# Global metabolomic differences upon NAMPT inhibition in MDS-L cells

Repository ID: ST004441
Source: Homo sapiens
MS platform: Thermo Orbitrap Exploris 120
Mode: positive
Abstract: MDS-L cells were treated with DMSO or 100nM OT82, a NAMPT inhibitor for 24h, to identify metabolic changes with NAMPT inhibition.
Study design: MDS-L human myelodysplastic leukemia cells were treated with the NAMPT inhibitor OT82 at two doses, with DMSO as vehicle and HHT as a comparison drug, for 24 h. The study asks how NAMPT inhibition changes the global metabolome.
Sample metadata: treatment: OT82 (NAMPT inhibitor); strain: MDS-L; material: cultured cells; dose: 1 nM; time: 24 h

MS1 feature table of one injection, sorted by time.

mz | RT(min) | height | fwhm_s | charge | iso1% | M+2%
96.010 | 4.77 | 3.0e4 | 2 | - | - | -
101.012 | 4.77 | 8.2e4 | 3 | - | - | -
159.065 | 4.78 | 3.1e4 | 6 | - | - | -
195.968 | 4.78 | 3.1e4 | 6 | - | - | -
115.964 | 4.78 | 1.9e5 | 2 | - | - | -
114.017 | 4.78 | 3.5e4 | 11 | - | - | -
132.978 | 4.78 | 3.0e4 | 21 | - | - | -
101.011 | 4.80 | 5.7e4 | 5 | - | - | -
90.507 | 4.81 | 5.0e5 | 1 | - | - | -
101.012 | 4.81 | 7.0e4 | 3 | - | - | -
151.075 | 4.81 | 3.0e4 | 20 | - | - | -
143.959 | 4.82 | 9.7e4 | 4 | - | - | -
252.886 | 4.82 | 3.7e4 | 6 | - | - | -
78.500 | 4.82 | 3.0e4 | 4 | - | - | -
79.997 | 4.83 | 3.0e4 | 2 | - | - | -
191.001 | 4.83 | 3.1e4 | 2 | - | - | -
115.964 | 4.84 | 1.8e5 | 2 | - | - | -
119.029 | 4.84 | 7.0e4 | 1 | - | - | -
90.507 | 4.84 | 4.8e5 | 3 | - | - | -
113.029 | 4.84 | 4.2e4 | 5 | - | - | -
68.993 | 4.85 | 4.2e5 | 7 | - | - | -
87.506 | 4.86 | 4.8e4 | 6 | - | - | -
203.972 | 4.86 | 2.9e4 | 6 | - | - | -
151.937 | 4.87 | 3.1e4 | 7 | - | - | -
101.012 | 4.87 | 9.6e4 | 2 | - | - | -
97.029 | 4.87 | 3.1e4 | 1 | - | - | -
78.500 | 4.88 | 3.3e4 | 7 | - | - | -
85.065 | 4.88 | 3.0e4 | 4 | - | - | -
74.060 | 4.88 | 4.0e4 | 8 | - | - | -
119.029 | 4.89 | 8.2e4 | 3 | - | - | -
101.012 | 4.89 | 5.8e4 | 2 | - | - | -
181.996 | 4.89 | 3.7e4 | 2 | - | - | -
148.958 | 4.89 | 3.0e4 | 2 | - | - | -
115.964 | 4.90 | 1.9e5 | 1 | - | - | -
141.055 | 4.90 | 3.4e4 | 17 | - | - | -
68.993 | 4.91 | 4.0e5 | 2 | - | - | -
113.029 | 4.91 | 3.5e4 | 2 | - | - | -
172.995 | 4.91 | 3.2e4 | 3 | - | - | -
119.517 | 4.91 | 3.0e4 | 5 | - | - | -
68.993 | 4.92 | 3.8e5 | 2 | - | - | -
95.044 | 4.92 | 3.2e4 | 2 | - | - | -
113.030 | 4.93 | 5.4e4 | 4 | - | - | -
92.504 | 4.93 | 3.5e4 | 6 | - | - | -
172.996 | 4.93 | 3.3e4 | 4 | - | - | -
97.992 | 4.93 | 3.1e4 | 4 | - | - | -
119.029 | 4.94 | 8.0e4 | 4 | - | - | -
101.012 | 4.94 | 7.3e4 | 2 | - | - | -
140.070 | 4.95 | 2.9e4 | 4 | - | - | -
167.977 | 4.96 | 2.9e4 | 16 | - | - | -
100.513 | 4.97 | 3.5e4 | 4 | - | - | -
